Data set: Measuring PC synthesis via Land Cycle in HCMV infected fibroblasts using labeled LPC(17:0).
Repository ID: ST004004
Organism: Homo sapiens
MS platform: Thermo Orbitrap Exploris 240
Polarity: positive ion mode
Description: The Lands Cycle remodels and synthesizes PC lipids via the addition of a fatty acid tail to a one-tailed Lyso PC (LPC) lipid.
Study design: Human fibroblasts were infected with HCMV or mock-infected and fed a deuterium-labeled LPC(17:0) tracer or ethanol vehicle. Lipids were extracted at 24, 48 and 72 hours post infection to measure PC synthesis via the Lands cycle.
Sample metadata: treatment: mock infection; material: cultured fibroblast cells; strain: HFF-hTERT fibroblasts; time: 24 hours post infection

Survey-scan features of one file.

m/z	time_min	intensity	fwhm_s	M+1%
748.6819	9.03	3.4e5	4	61
646.6103	9.03	2.3e5	4	42
850.7114	9.03	2.1e5	4	-
725.7490	9.03	1.8e5	4	47
828.7303	9.03	1.5e5	5	-
689.5505	9.03	6.8e4	4	-
339.2894	9.04	1.7e5	8	-
710.6656	9.04	1.6e5	5	50
682.6347	9.04	1.2e5	4	56
768.6900	9.04	1.1e5	4	-
870.6947	9.05	6.4e5	14	63
605.5506	9.05	5.9e5	6	44
674.6462	9.05	3.5e5	4	51
740.6767	9.05	3.2e5	7	52
656.6349	9.05	2.5e5	4	46
668.6551	9.05	1.4e5	6	50
775.7680	9.05	9.1e4	4	79
441.2978	9.05	7.2e4	62	-
661.5167	9.05	7.0e4	4	-
668.5824	9.05	6.4e4	9	-
675.5537	9.06	6.8e5	6	46
786.6372	9.06	1.8e5	6	46
852.6831	9.06	1.8e5	16	54
696.6264	9.06	1.5e5	4	52
792.6706	9.06	9.8e4	15	-
680.5224	9.06	6.3e4	14	-
632.6342	9.07	3.5e5	5	47
509.4565	9.08	1.5e5	6	37
690.6038	9.08	9.4e4	7	62
733.7547	9.08	6.2e4	5	-
672.6268	9.09	6.4e5	4	49
772.2741	9.09	4.3e5	4	72
751.7656	9.09	4.2e5	4	53
777.7621	9.09	1.4e5	4	54
808.6193	9.09	9.6e4	6	-
676.6406	9.09	7.2e4	4	-
658.6110	9.10	6.4e5	4	43
737.7498	9.10	4.6e5	4	49
862.7118	9.10	1.7e5	4	-
878.6993	9.10	1.4e5	16	-
840.7291	9.10	1.4e5	4	-
763.7463	9.10	1.1e5	3	-
708.6291	9.10	1.1e5	4	60
723.7340	9.10	7.7e4	4	-
288.9220	9.11	1.1e5	26	-
879.7031	9.13	8.8e4	13	-
607.5662	9.13	7.3e4	6	-
591.5325	9.14	5.8e5	4	38
551.5399	9.14	4.7e5	4	38
569.5506	9.14	4.5e5	4	40
670.6709	9.14	3.0e5	4	45
812.6528	9.14	1.3e5	7	50
662.6449	9.16	6.7e5	4	48
644.6340	9.16	5.9e5	4	41
763.7663	9.16	2.1e5	4	58
313.2737	9.16	1.2e5	6	-
678.6038	9.16	1.1e5	4	46
628.5876	9.17	8.2e5	4	44
671.5603	9.17	1.7e5	8	49
750.6973	9.17	1.5e5	8	55
327.2895	9.17	1.3e5	5	23
278.2454	9.17	8.5e4	25	-
920.7105	9.17	7.0e4	18	59
683.5587	9.17	6.7e4	4	-
633.5431	9.18	7.8e5	6	50
712.6816	9.18	7.4e5	5	49
896.7102	9.18	2.6e5	11	49
666.6034	9.18	2.5e5	8	58
698.6661	9.18	1.4e5	6	-
670.6332	9.18	7.5e4	4	61
631.5664	9.18	7.2e4	9	49
684.6307	9.19	4.3e5	6	54
832.7347	9.19	7.6e4	8	-
863.7246	9.19	7.4e4	14	-
593.5507	9.20	7.6e5	4	41
649.5924	9.20	2.1e5	4	45
858.6941	9.20	1.1e5	15	53
689.5850	9.20	9.4e4	4	51
768.7241	9.20	8.0e4	4	57
631.6139	9.21	1.3e5	5	45
906.8486	9.23	3.4e5	6	61
676.6604	9.23	1.1e5	6	-
620.6345	9.24	1.2e5	4	54
864.7296	9.24	6.9e4	9	-
830.6639	9.25	3.3e5	6	53
852.6459	9.25	1.3e5	5	64
660.6283	9.26	2.3e5	4	49
739.7654	9.26	1.8e5	4	57
654.6031	9.26	1.2e5	7	54
738.6975	9.26	8.7e4	6	53
659.5587	9.26	8.7e4	6	54
856.6782	9.28	1.0e5	6	50
664.6605	9.31	7.8e5	4	49
686.6423	9.31	2.0e5	4	58
765.7820	9.31	1.9e5	4	43
884.7103	9.31	1.4e5	16	-
777.7608	9.32	4.7e5	4	47
791.7779	9.32	9.4e4	4	55
889.7413	9.32	8.1e4	13	-
723.7338	9.32	6.8e4	4	52
737.7497	9.33	4.0e5	4	59
676.6408	9.33	2.6e5	4	45
694.6821	9.33	1.4e5	4	42
614.6235	9.33	1.3e5	4	42
740.6149	9.33	1.3e5	3	46
854.6997	9.33	1.3e5	16	-
776.7656	9.33	1.1e5	5	-
709.7187	9.33	1.0e5	4	59
688.6010	9.33	9.8e4	4	65
763.7481	9.33	7.8e4	3	-
795.7728	9.33	6.5e4	4	-
679.4309	9.34	2.8e5	4	45
780.5514	9.34	2.5e5	4	51
885.7135	9.35	8.7e4	13	-
676.6605	9.38	9.6e5	4	43
658.6495	9.38	6.5e5	4	46
481.4252	9.38	4.1e5	6	-
777.7831	9.38	2.6e5	3	64
327.2894	9.38	7.3e4	3	-
803.7777	9.38	6.9e4	3	55
712.6455	9.39	5.0e5	6	50
583.5661	9.39	2.3e5	4	44
605.5480	9.39	2.1e5	4	50
565.5543	9.39	1.9e5	4	41
692.6183	9.39	1.2e5	5	46
697.6093	9.39	1.2e5	4	-
691.5277	9.39	1.1e5	4	-
685.6900	9.39	9.1e4	3	-
740.6764	9.40	7.5e5	7	51
743.5409	9.40	7.7e4	3	-
509.4564	9.41	4.1e5	5	42
1300.1229	9.41	3.1e5	4	104
482.4284	9.41	1.6e5	6	-
783.5337	9.42	4.8e5	6	46
732.5333	9.42	3.1e5	4	45
830.6992	9.42	2.7e5	10	48
769.7079	9.42	2.6e5	4	-
1037.8360	9.42	2.3e5	6	-
728.6599	9.42	2.2e5	4	59
814.7130	9.42	1.2e5	4	-
783.7238	9.42	1.1e5	5	-
920.8634	9.42	8.3e4	3	-
620.5613	9.42	6.5e4	6	-
770.7041	9.43	9.5e5	5	50
709.5290	9.43	4.1e5	4	37
872.7099	9.43	3.7e5	12	-
656.6187	9.43	3.5e5	4	63
691.5652	9.43	2.8e5	6	57
777.5161	9.43	2.7e5	4	40
1316.1367	9.43	2.4e5	3	78
1032.8801	9.43	2.1e5	4	59
851.5203	9.43	2.0e5	4	50
812.7510	9.43	2.0e5	5	65
700.6306	9.43	1.6e5	6	-
856.7150	9.43	1.6e5	11	-
845.5030	9.43	1.4e5	4	-
1340.1160	9.43	1.3e5	3	125
1288.1012	9.43	1.2e5	3	-
1005.7378	9.43	1.1e5	4	-
855.7032	9.43	1.1e5	9	-
630.4791	9.43	8.4e4	9	-
846.6930	9.43	7.8e4	6	-
922.7254	9.43	7.7e4	12	-
642.3416	9.43	6.8e4	6	-
223.0637	9.43	6.7e4	9	-
669.6135	9.44	7.5e5	4	33
686.6103	9.44	5.1e5	4	40
784.7192	9.44	4.9e5	4	54
724.6806	9.44	3.3e5	5	61
1038.8396	9.44	2.5e5	6	-
713.5476	9.44	1.8e5	4	-
660.6143	9.44	1.3e5	60	-
1216.0285	9.44	1.1e5	4	-
1187.9983	9.44	1.1e5	3	77
420.3194	9.44	9.9e4	7	-
299.0617	9.44	8.7e4	9	-
1047.7835	9.44	8.5e4	5	-
800.5232	9.44	8.3e4	5	-
371.1012	9.44	8.3e4	10	-
794.6854	9.44	8.2e4	7	-
1244.0592	9.44	8.1e4	5	-
705.5167	9.45	3.8e5	6	39
685.6157	9.45	1.9e5	6	-
773.5046	9.45	1.1e5	5	-
1023.7477	9.45	1.0e5	6	79
735.5728	9.45	1.0e5	6	-
694.5380	9.45	9.6e4	7	-
210.1206	9.45	6.8e4	6	-
538.1627	9.45	6.3e4	6	-
846.2919	9.46	3.7e5	4	81
537.5348	9.46	9.8e4	6	-
634.6490	9.47	2.6e5	4	49
696.6863	9.47	1.3e5	4	-
881.7188	9.47	9.4e4	3	-
688.1994	9.47	8.2e4	7	-
832.7040	9.47	8.0e4	8	-
907.8512	9.47	6.4e4	6	-
873.7137	9.48	1.6e5	12	-
752.7132	9.48	6.6e4	5	-
674.6425	9.49	3.4e5	4	51
